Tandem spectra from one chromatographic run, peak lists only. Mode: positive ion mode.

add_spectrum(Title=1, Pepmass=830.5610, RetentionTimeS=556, mz_array=[111.0421, 129.0519, 183.0949, 201.1092, 255.1920, 341.2648, 342.2664, 365.1323, 563.3595, 688.4267, 709.4121, 813.5710, 814.5671, 827.1534, 827.4908, 828.1357, 828.4999, 828.5998], intensity_array=[90, 85, 36, 31, 39, 70, 33, 71, 30, 36, 40, 100, 51, 26, 37, 30, 42, 28])

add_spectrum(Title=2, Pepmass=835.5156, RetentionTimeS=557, mz_array=[342.2705, 365.1344, 369.1546, 465.3044, 495.2918, 496.2989, 509.3060, 511.3078, 563.3526, 564.3524, 709.4106, 710.4140, 815.5710, 831.5893, 831.6688, 832.6074, 832.7338, 833.5385], intensity_array=[21, 56, 29, 17, 30, 30, 28, 22, 35, 28, 100, 25, 34, 33, 25, 37, 19, 95])

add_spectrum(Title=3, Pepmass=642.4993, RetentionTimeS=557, mz_array=[95.0855, 149.0958, 277.2127, 285.1713, 295.2234, 313.2707, 314.2761, 315.2769, 351.2507, 369.2603, 498.3787, 589.4799, 607.4900, 608.5019, 625.5025, 638.4471, 639.4652, 640.3518], intensity_array=[16, 15, 39, 15, 34, 100, 16, 15, 25, 24, 15, 21, 40, 18, 40, 12, 25, 14])

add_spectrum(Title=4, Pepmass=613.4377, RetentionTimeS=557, mz_array=[101.0582, 105.0332, 111.0415, 129.0529, 147.0616, 152.1090, 177.0889, 215.1258, 255.1937, 325.1672, 341.2663, 342.2704, 343.1720, 359.2755, 377.1883, 401.2120, 473.3198, 599.4388], intensity_array=[3, 4, 5, 13, 4, 4, 12, 6, 11, 6, 100, 23, 6, 7, 4, 5, 5, 4])

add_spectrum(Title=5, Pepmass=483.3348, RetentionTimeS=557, mz_array=[95.0497, 101.0575, 117.0910, 141.1131, 142.1198, 175.0136, 176.0154, 179.1125, 193.0219, 211.0908, 315.1638, 329.1885, 330.1780, 342.2245, 343.1962, 435.3532, 441.2721, 445.7816], intensity_array=[5, 6, 5, 6, 6, 100, 13, 5, 15, 5, 6, 8, 6, 5, 5, 5, 6, 5])

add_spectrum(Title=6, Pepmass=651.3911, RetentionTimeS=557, mz_array=[163.0766, 173.0841, 175.9548, 245.2271, 252.7530, 269.7208, 307.1534, 337.1015, 337.3102, 338.1043, 339.1020, 361.2309, 379.2547, 448.8470, 539.4268, 647.4781, 648.4854, 649.4660], intensity_array=[4, 5, 5, 5, 5, 5, 12, 100, 5, 22, 7, 4, 7, 4, 5, 19, 30, 13])

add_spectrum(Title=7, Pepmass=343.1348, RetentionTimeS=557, mz_array=[105.0321, 106.0364, 107.9630, 145.0620, 161.0896, 163.0732, 164.0764, 165.0706, 227.1271, 227.1631, 231.9192, 308.9476, 311.2122, 339.1750, 341.2649], intensity_array=[43, 4, 4, 4, 4, 100, 18, 4, 4, 4, 4, 4, 4, 4, 15])

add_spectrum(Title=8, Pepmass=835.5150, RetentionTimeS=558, mz_array=[129.0532, 201.1075, 309.2748, 341.2634, 342.2704, 365.1324, 495.2853, 496.2920, 509.3056, 510.3068, 563.3516, 583.2689, 709.4125, 710.4153, 711.4124, 831.5999, 832.6011, 833.5437], intensity_array=[18, 18, 17, 16, 18, 16, 42, 16, 44, 16, 23, 18, 100, 60, 18, 36, 20, 17])

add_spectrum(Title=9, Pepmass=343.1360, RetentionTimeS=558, mz_array=[105.0322, 106.0336, 152.0600, 163.0732, 164.0770, 216.0194, 227.0762, 280.1575, 327.0739, 341.2249, 341.2653, 343.1406], intensity_array=[47, 6, 6, 100, 11, 6, 7, 6, 5, 6, 19, 7])

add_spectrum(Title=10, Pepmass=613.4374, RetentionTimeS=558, mz_array=[101.0575, 105.0319, 111.0416, 129.0529, 177.0905, 215.1265, 255.1932, 256.2007, 273.1789, 327.2495, 341.2668, 342.2689, 359.2771, 401.2132, 402.2147, 469.3109, 487.3201, 577.3162], intensity_array=[5, 6, 15, 6, 15, 8, 11, 7, 6, 4, 100, 17, 6, 6, 4, 7, 5, 4])

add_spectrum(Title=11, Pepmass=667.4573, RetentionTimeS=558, mz_array=[117.0916, 173.1503, 175.1315, 231.1938, 241.2025, 291.2216, 298.7365, 325.1920, 337.0972, 365.1360, 561.3856, 613.4617, 655.9930, 656.4980, 656.9856, 664.5059, 665.0098, 665.5109], intensity_array=[9, 17, 13, 7, 9, 7, 9, 7, 7, 8, 7, 8, 23, 17, 8, 97, 100, 45])

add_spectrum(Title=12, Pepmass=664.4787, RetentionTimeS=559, mz_array=[115.1108, 116.1141, 117.0900, 173.1507, 175.1332, 337.0976, 357.2710, 365.1350, 366.1379, 655.9892, 656.4969, 656.9985, 658.4701, 658.9803, 659.4723, 661.5286, 662.1757, 662.5083], intensity_array=[58, 23, 48, 73, 40, 53, 28, 47, 25, 100, 62, 33, 23, 21, 23, 51, 28, 46])

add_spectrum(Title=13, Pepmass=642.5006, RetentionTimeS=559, mz_array=[95.0830, 157.1223, 241.1417, 257.2494, 259.2035, 277.2101, 295.2245, 313.2726, 314.2756, 351.2503, 497.3760, 589.4788, 590.4777, 607.4922, 608.5006, 628.4653, 640.5239, 642.4945], intensity_array=[13, 23, 21, 13, 13, 17, 38, 100, 15, 42, 13, 44, 18, 22, 16, 13, 13, 14])

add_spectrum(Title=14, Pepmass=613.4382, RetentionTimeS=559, mz_array=[111.0425, 129.0554, 177.0885, 189.1146, 214.0154, 215.1256, 255.1940, 273.1650, 327.0197, 327.2469, 341.2668, 342.2670, 343.2809, 359.2785, 377.1922, 401.2121, 402.2224, 577.2924], intensity_array=[17, 17, 20, 9, 8, 15, 17, 18, 8, 14, 100, 30, 8, 11, 17, 17, 9, 10])

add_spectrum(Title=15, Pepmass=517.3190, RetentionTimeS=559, mz_array=[105.0312, 111.0462, 123.0393, 177.0894, 178.0909, 194.0486, 233.0317, 239.0951, 243.0928, 251.0452, 252.0532, 320.2527, 363.1688, 377.1851, 378.1925, 379.1935, 418.1940, 477.3121], intensity_array=[32, 6, 9, 100, 23, 5, 7, 5, 6, 38, 9, 5, 7, 90, 16, 8, 5, 10])

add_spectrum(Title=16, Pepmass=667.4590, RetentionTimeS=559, mz_array=[115.1089, 117.0914, 173.1516, 175.1292, 231.1953, 251.1813, 272.1965, 356.7827, 405.3184, 486.3499, 655.9993, 656.5002, 657.5056, 658.4684, 658.9745, 664.5108, 665.0120, 665.5118], intensity_array=[9, 10, 22, 7, 11, 5, 6, 7, 6, 5, 21, 18, 6, 8, 6, 100, 96, 47])

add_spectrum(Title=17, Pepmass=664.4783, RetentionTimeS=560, mz_array=[115.1097, 117.0895, 157.1198, 173.1522, 177.0855, 233.1744, 289.2301, 298.7341, 337.1027, 365.1383, 366.1414, 655.9926, 656.4964, 656.9953, 657.5008, 658.4694, 658.9763, 662.4743], intensity_array=[83, 41, 24, 48, 27, 24, 22, 40, 29, 28, 26, 100, 68, 50, 24, 27, 36, 30])

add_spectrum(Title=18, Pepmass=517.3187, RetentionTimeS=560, mz_array=[105.0320, 123.0451, 141.1614, 153.0627, 175.0171, 177.0885, 178.0922, 214.9733, 251.0438, 252.0485, 310.2103, 353.0520, 363.1672, 365.2061, 377.1860, 378.1905, 379.1964, 461.3200], intensity_array=[19, 5, 3, 5, 3, 100, 12, 4, 28, 8, 3, 3, 8, 3, 63, 15, 5, 3])

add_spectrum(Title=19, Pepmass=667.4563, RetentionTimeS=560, mz_array=[115.1093, 117.0890, 173.1516, 174.1545, 233.1737, 269.7145, 270.2139, 289.2379, 299.2387, 387.2662, 655.9936, 656.4954, 656.9926, 658.4763, 664.0076, 664.5095, 665.0114, 665.5152], intensity_array=[11, 24, 27, 10, 15, 8, 9, 9, 13, 7, 9, 14, 9, 7, 8, 100, 80, 70])

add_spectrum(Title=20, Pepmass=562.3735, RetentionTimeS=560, mz_array=[102.0532, 121.0982, 217.1534, 221.0852, 226.9502, 233.0346, 251.0444, 252.0450, 267.1278, 337.0970, 377.1849, 378.1876, 380.1975, 395.2036, 517.3426, 518.3415, 543.3818, 560.4177], intensity_array=[7, 7, 9, 8, 8, 7, 54, 12, 7, 7, 100, 33, 7, 12, 42, 19, 8, 10])

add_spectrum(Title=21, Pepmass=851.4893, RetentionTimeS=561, mz_array=[107.9650, 109.9677, 145.9949, 148.1214, 283.1703, 283.2632, 288.1198, 337.1007, 338.1112, 355.0609, 365.1324, 371.1117, 605.4080, 633.5377, 746.0388, 848.5942, 848.6545, 849.5610], intensity_array=[8, 9, 9, 8, 9, 25, 8, 100, 11, 9, 56, 9, 9, 9, 9, 9, 12, 14])

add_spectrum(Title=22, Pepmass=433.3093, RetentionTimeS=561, mz_array=[121.0259, 141.1615, 149.0215, 150.0245, 167.0304, 251.0445, 275.1595, 289.1839, 365.1301], intensity_array=[12, 2, 100, 11, 2, 5, 3, 3, 3])

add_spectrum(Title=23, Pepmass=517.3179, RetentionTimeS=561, mz_array=[105.0319, 106.0345, 123.0438, 147.0780, 152.0599, 177.0885, 178.0937, 179.0964, 233.0386, 251.0430, 252.0455, 323.2959, 363.1713, 377.1861, 378.1924, 379.1931, 477.2954, 515.3495], intensity_array=[31, 8, 7, 4, 5, 100, 12, 6, 6, 25, 5, 5, 8, 70, 16, 7, 5, 9])

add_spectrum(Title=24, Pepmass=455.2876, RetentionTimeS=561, mz_array=[151.0906, 175.0126, 176.0101, 193.0224, 216.9250, 279.2261, 371.1574, 385.2890, 395.0913, 407.3304, 411.2787, 413.1840, 439.3529, 453.2085], intensity_array=[19, 100, 18, 22, 19, 15, 20, 18, 18, 18, 18, 18, 20, 23])

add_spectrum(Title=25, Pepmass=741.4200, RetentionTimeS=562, mz_array=[141.1148, 155.0681, 177.0887, 243.1764, 261.7096, 290.7141, 303.2015, 337.1014, 470.2974, 553.4525, 562.5259, 603.4091, 691.1437, 722.5449, 737.5031, 738.5070, 738.5828, 739.6230], intensity_array=[100, 57, 80, 55, 53, 49, 55, 76, 53, 47, 47, 65, 59, 47, 51, 55, 86, 57])

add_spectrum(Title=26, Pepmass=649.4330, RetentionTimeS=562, mz_array=[109.1000, 143.8981, 151.1101, 174.1529, 187.1457, 205.0939, 269.7240, 299.2592, 314.2686, 337.1029, 338.1040, 379.2484, 455.3089, 593.5114, 594.5158, 611.5154, 647.4333, 647.4805], intensity_array=[5, 5, 5, 5, 5, 5, 5, 8, 7, 100, 11, 5, 8, 10, 6, 11, 5, 10])

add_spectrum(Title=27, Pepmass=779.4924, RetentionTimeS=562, mz_array=[175.0120, 214.1502, 233.1684, 275.1749, 276.1718, 286.2804, 323.1484, 339.3234, 340.3290, 365.1385, 391.9678, 417.1869, 441.2083, 636.4554, 705.5301, 741.5261, 758.5249, 777.4654], intensity_array=[21, 28, 22, 34, 22, 21, 22, 33, 36, 41, 26, 39, 48, 39, 39, 22, 22, 100])

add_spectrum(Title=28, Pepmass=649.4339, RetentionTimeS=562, mz_array=[133.0816, 211.7905, 313.2701, 314.2766, 317.1933, 323.2950, 337.1029, 338.1062, 339.1092, 343.2700, 355.2829, 359.2581, 373.3006, 593.5197, 611.5312, 629.5112, 646.4846, 647.5110], intensity_array=[6, 6, 13, 7, 9, 6, 100, 16, 9, 6, 23, 6, 12, 21, 13, 6, 6, 6])

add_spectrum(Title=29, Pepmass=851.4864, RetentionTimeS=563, mz_array=[133.0999, 240.1693, 253.1325, 283.2599, 284.2693, 307.2534, 316.2061, 337.1014, 338.0994, 366.1371, 553.3873, 579.4097, 614.3937, 724.4438, 750.1395, 808.0040, 848.5524, 849.5807], intensity_array=[17, 16, 16, 50, 18, 17, 15, 100, 21, 23, 15, 19, 17, 23, 17, 23, 15, 21])

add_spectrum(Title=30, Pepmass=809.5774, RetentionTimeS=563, mz_array=[115.1108, 117.0897, 173.1487, 201.1047, 255.1954, 283.2626, 284.2619, 323.1082, 337.0912, 341.2615, 362.1528, 365.1328, 377.1951, 401.2071, 415.2274, 541.3706, 705.5420, 769.5012], intensity_array=[26, 27, 43, 15, 14, 100, 15, 20, 15, 44, 16, 19, 16, 14, 14, 19, 14, 18])

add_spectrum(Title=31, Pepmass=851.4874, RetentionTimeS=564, mz_array=[117.0937, 145.1242, 173.1625, 233.1633, 271.1233, 283.2612, 284.2587, 299.2437, 301.2141, 337.1034, 338.0981, 352.2791, 365.1367, 367.1465, 413.3616, 563.5165, 814.5947, 849.5711], intensity_array=[25, 26, 29, 24, 19, 32, 24, 22, 26, 100, 27, 22, 36, 21, 24, 26, 25, 63])

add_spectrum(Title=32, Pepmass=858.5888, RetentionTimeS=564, mz_array=[108.0890, 231.1628, 247.1767, 254.9989, 267.2026, 302.0152, 342.9162, 365.1334, 455.2721, 460.3811, 539.3896, 664.4417, 854.5374, 854.6547, 854.7593, 855.6595, 856.1286, 856.7090], intensity_array=[80, 63, 86, 80, 60, 69, 66, 100, 66, 63, 60, 77, 63, 63, 63, 80, 63, 89])

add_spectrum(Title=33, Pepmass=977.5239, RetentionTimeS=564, mz_array=[112.0471, 129.0490, 153.0323, 256.1653, 477.2480, 527.2222, 545.2400, 599.2826, 600.2800, 617.2922, 618.2921, 633.4343, 635.4447, 697.2585, 837.4118, 973.7352, 974.2313, 974.7100], intensity_array=[29, 48, 36, 35, 34, 79, 33, 100, 36, 84, 34, 48, 35, 42, 32, 47, 36, 42])

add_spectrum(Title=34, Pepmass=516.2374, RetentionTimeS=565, mz_array=[105.0320, 106.0346, 112.0835, 121.0982, 175.0133, 177.0892, 178.0936, 181.0680, 195.1409, 196.1467, 251.0458, 263.1588, 365.1349, 377.1922, 378.1976, 380.2187, 477.3027, 499.2336], intensity_array=[16, 6, 3, 3, 6, 100, 22, 3, 6, 4, 4, 3, 3, 44, 8, 4, 3, 6])

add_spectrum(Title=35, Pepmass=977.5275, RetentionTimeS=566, mz_array=[177.0908, 183.1044, 417.1829, 447.8997, 461.2334, 527.2195, 577.2968, 578.2972, 599.2742, 600.2900, 601.2881, 617.2913, 618.2964, 619.2904, 635.4421, 837.4139, 973.7515, 975.2469], intensity_array=[48, 18, 16, 15, 15, 73, 16, 23, 100, 43, 18, 67, 24, 22, 14, 33, 22, 14])

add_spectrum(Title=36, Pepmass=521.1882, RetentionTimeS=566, mz_array=[105.0333, 107.9650, 177.0898, 219.1306, 233.0348, 253.0502, 268.2991, 292.7381, 337.1532, 338.1359, 351.2054, 363.2939, 365.1382, 378.1883, 379.1922, 475.3723, 478.3109, 519.4010], intensity_array=[18, 16, 40, 29, 17, 17, 18, 19, 17, 17, 17, 17, 17, 23, 49, 18, 30, 100])

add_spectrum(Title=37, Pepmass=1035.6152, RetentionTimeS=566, mz_array=[129.0529, 327.2536, 425.2574, 495.2903, 564.3560, 644.4387, 685.4797, 695.3965, 696.4032, 709.3983, 763.4564, 764.4646, 784.3860, 909.5074, 910.5286, 1031.7178, 1032.7094, 1033.7053], intensity_array=[37, 39, 53, 46, 41, 42, 37, 47, 51, 51, 59, 44, 37, 92, 51, 100, 44, 51])

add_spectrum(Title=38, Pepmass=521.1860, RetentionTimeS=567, mz_array=[105.0331, 109.0025, 163.0740, 177.0883, 178.0923, 179.0919, 185.1276, 251.0490, 263.1583, 265.1495, 265.1916, 295.6879, 323.2892, 378.1932, 383.2557, 513.4769, 519.3997, 519.4717], intensity_array=[14, 14, 14, 12, 24, 23, 16, 16, 18, 12, 15, 14, 20, 21, 20, 14, 100, 15])

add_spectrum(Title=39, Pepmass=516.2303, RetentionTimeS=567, mz_array=[91.0551, 105.0107, 105.0324, 106.0339, 123.0415, 175.0125, 176.0788, 177.0884, 178.0918, 184.8653, 207.1291, 261.1085, 316.1742, 337.0911, 365.1385, 377.1925, 378.1975, 477.3100], intensity_array=[4, 4, 27, 7, 11, 9, 4, 100, 22, 4, 4, 4, 4, 4, 8, 23, 6, 6])

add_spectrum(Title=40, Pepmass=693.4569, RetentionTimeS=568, mz_array=[115.1107, 117.0888, 145.1027, 173.1503, 185.1303, 231.1964, 243.1734, 298.7383, 301.2173, 347.2794, 348.2940, 354.8438, 356.7751, 366.1396, 381.1087, 561.3807, 690.4792, 691.4854], intensity_array=[54, 67, 40, 60, 44, 75, 41, 46, 40, 59, 40, 71, 41, 49, 100, 43, 51, 46])

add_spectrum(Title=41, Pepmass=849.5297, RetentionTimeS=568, mz_array=[141.1118, 149.0885, 177.1065, 199.1274, 207.1396, 281.2900, 283.2535, 363.2408, 371.1013, 445.1227, 509.3143, 529.3615, 723.4259, 724.4193, 833.5946, 846.6323, 847.0230, 847.5494], intensity_array=[45, 43, 41, 48, 54, 45, 61, 54, 54, 46, 75, 45, 87, 100, 41, 66, 41, 68])

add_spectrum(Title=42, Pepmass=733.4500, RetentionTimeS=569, mz_array=[117.0888, 141.1083, 187.0723, 207.0950, 233.0764, 235.0976, 243.0649, 261.0694, 279.0778, 297.0916, 309.2750, 337.0971, 481.3449, 561.3383, 649.4593, 653.4874, 730.5203, 731.5190], intensity_array=[38, 32, 32, 57, 47, 41, 32, 47, 32, 48, 33, 38, 34, 37, 36, 32, 100, 92])

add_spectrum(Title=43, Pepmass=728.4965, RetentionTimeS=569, mz_array=[173.0569, 187.0720, 189.0896, 205.0837, 207.1006, 216.1352, 233.0782, 279.0829, 337.1030, 353.1571, 354.1599, 392.2064, 409.2194, 539.3549, 540.3585, 595.4148, 651.4771, 666.5284], intensity_array=[23, 20, 28, 32, 30, 22, 37, 35, 45, 100, 23, 27, 52, 48, 31, 28, 21, 25])

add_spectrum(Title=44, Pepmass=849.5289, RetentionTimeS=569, mz_array=[111.0428, 141.1120, 171.1384, 260.1553, 283.2594, 337.1005, 365.1299, 495.2975, 509.3054, 510.2990, 709.4119, 723.4285, 725.4286, 816.6756, 828.5853, 845.6223, 846.6171, 847.5562], intensity_array=[32, 42, 25, 26, 35, 35, 37, 32, 100, 32, 32, 80, 33, 31, 48, 37, 31, 45])

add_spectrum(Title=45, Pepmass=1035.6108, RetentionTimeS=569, mz_array=[129.0529, 153.1307, 201.1062, 289.0961, 309.8604, 322.2448, 324.8984, 353.2240, 495.2927, 537.1849, 544.2073, 563.3539, 695.3772, 763.4432, 764.4545, 909.5081, 1030.7085, 1031.7120], intensity_array=[44, 39, 39, 37, 37, 50, 37, 37, 52, 37, 37, 50, 45, 77, 55, 81, 47, 100])

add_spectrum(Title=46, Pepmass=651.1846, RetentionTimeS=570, mz_array=[130.1552, 148.1069, 177.0903, 188.1016, 249.2064, 261.1039, 323.0840, 337.1025, 338.1051, 377.1888, 394.8069, 424.3272, 593.4681, 608.9602, 647.4579, 648.3107, 648.5688, 649.4641], intensity_array=[3, 3, 5, 4, 3, 4, 3, 100, 29, 5, 3, 4, 3, 3, 4, 4, 3, 90])

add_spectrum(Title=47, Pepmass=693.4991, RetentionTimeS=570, mz_array=[97.0625, 115.1089, 173.1521, 175.1318, 231.1922, 269.7143, 270.2228, 354.0840, 365.1341, 366.1370, 371.2456, 379.1497, 381.1070, 483.8671, 656.8126, 685.0104, 685.5574, 691.4773], intensity_array=[29, 40, 100, 29, 43, 30, 35, 33, 60, 51, 33, 38, 66, 38, 33, 76, 33, 51])

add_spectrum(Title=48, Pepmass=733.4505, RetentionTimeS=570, mz_array=[144.0867, 174.0690, 177.0907, 191.0701, 193.0921, 209.0755, 221.0722, 233.0791, 237.1000, 251.0456, 252.0486, 279.0880, 337.1099, 483.3061, 484.3081, 503.2833, 730.5160, 731.5373], intensity_array=[43, 38, 36, 49, 62, 46, 39, 35, 40, 46, 40, 85, 39, 54, 64, 36, 100, 75])

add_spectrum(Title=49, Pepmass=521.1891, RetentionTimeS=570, mz_array=[105.0327, 106.0313, 117.0845, 177.0843, 227.1241, 229.0849, 233.0773, 247.1299, 251.0490, 269.8514, 317.9089, 365.1225, 379.1908, 477.3140, 479.4035, 481.8313, 519.3610], intensity_array=[100, 41, 48, 45, 68, 52, 45, 45, 59, 48, 45, 32, 43, 82, 43, 55, 95])

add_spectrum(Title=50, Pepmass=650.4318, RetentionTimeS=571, mz_array=[105.0316, 106.0360, 123.0424, 177.0892, 178.0923, 311.2923, 312.2959, 313.2948, 337.1017, 338.1041, 339.1079, 377.1938, 378.1967, 379.2037, 511.4003, 512.3960, 513.4070, 633.4359], intensity_array=[15, 3, 8, 89, 14, 100, 20, 5, 48, 8, 3, 23, 5, 2, 13, 6, 4, 7])

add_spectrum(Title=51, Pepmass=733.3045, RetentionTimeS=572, mz_array=[161.0947, 178.0896, 187.0722, 205.0834, 207.1015, 233.0743, 233.1775, 234.0778, 239.0923, 251.0954, 279.0882, 297.0896, 506.2745, 540.3563, 596.4192, 652.4869, 730.5219, 731.5267], intensity_array=[73, 61, 100, 46, 66, 88, 48, 57, 70, 82, 63, 48, 59, 80, 64, 63, 48, 73])

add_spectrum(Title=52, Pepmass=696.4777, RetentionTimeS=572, mz_array=[115.1102, 117.0898, 173.1526, 233.1709, 298.7397, 309.2708, 337.1033, 366.1356, 369.2617, 381.1096, 685.0191, 686.0173, 687.4941, 692.8073, 693.5294, 694.0317, 694.4586, 694.5334], intensity_array=[7, 12, 16, 17, 7, 5, 9, 5, 5, 7, 11, 8, 7, 5, 100, 87, 6, 57])

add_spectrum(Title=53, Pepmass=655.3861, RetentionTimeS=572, mz_array=[105.0332, 141.1149, 159.1374, 177.0889, 178.0921, 179.0976, 309.2752, 310.2892, 311.2886, 312.2919, 313.3006, 337.1030, 338.1071, 339.1108, 341.2639, 365.1342, 378.1899, 513.3966], intensity_array=[32, 23, 19, 100, 27, 18, 37, 32, 56, 40, 37, 99, 70, 43, 25, 26, 20, 20])

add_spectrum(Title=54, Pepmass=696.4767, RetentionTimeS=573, mz_array=[115.1103, 117.0895, 159.1349, 173.1530, 231.1929, 233.1711, 269.7134, 289.2361, 337.1057, 356.7742, 365.1347, 383.1029, 685.0118, 685.5269, 686.0207, 693.5267, 694.0319, 694.5346], intensity_array=[24, 13, 5, 18, 8, 4, 7, 5, 5, 5, 5, 5, 12, 4, 4, 95, 100, 38])

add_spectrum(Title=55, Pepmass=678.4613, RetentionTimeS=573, mz_array=[177.0898, 283.2721, 337.1017, 337.3092, 338.1047, 365.1337, 366.1374, 367.1338, 377.1921, 538.4169], intensity_array=[6, 2, 47, 6, 15, 100, 25, 3, 2, 2])

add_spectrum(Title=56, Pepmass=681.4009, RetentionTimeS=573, mz_array=[105.0300, 177.0899, 178.0900, 231.1508, 231.1922, 233.1739, 291.2143, 298.7363, 337.1018, 338.1053, 339.3165, 365.1335, 366.1384, 367.1404, 371.0964, 377.1925, 661.4574, 679.5322], intensity_array=[4, 2, 2, 2, 2, 3, 3, 2, 57, 14, 4, 100, 27, 3, 2, 4, 2, 4])

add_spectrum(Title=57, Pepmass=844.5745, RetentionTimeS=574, mz_array=[101.0584, 111.0432, 129.0524, 197.1163, 215.1259, 255.1914, 341.2672, 342.2674, 365.1328, 469.3057, 555.3878, 556.3881, 573.4050, 683.4378, 702.4493, 723.4252, 827.5848, 828.5919], intensity_array=[40, 59, 82, 36, 38, 27, 100, 29, 25, 29, 78, 31, 39, 41, 33, 58, 75, 53])

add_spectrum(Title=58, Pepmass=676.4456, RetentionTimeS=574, mz_array=[105.0322, 123.0419, 177.0889, 178.0915, 309.2741, 337.1016, 337.3077, 338.1040, 338.3120, 339.3101, 365.1338, 366.1348, 377.1953, 378.1940, 465.3544, 537.4058, 538.4172, 659.4523], intensity_array=[18, 8, 82, 11, 5, 73, 66, 14, 23, 5, 100, 15, 25, 11, 7, 13, 10, 11])

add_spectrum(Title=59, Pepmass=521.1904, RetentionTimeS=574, mz_array=[105.0318, 177.0870, 178.0835, 187.1104, 220.2672, 223.0585, 239.1021, 294.1719, 329.0867, 365.1317, 373.7166, 382.3017, 384.2596, 436.2787, 477.3110, 507.4264, 513.3598, 519.3633], intensity_array=[83, 100, 33, 33, 38, 33, 33, 36, 33, 47, 34, 43, 38, 40, 38, 43, 45, 41])

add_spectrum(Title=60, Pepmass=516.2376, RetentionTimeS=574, mz_array=[98.0109, 105.0324, 106.0462, 123.0415, 175.0111, 176.0181, 177.0893, 178.0919, 179.0938, 323.1519, 337.1093, 365.1436, 375.2286, 377.1955, 378.2015, 477.3092, 497.3805, 514.4415], intensity_array=[3, 12, 3, 4, 9, 4, 100, 10, 3, 3, 3, 4, 3, 24, 10, 4, 3, 3])

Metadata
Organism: Homo sapiens
Acquired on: maXis
Study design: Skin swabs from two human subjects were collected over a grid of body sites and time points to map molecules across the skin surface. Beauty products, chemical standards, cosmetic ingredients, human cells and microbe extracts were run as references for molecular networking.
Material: skin swab
Project: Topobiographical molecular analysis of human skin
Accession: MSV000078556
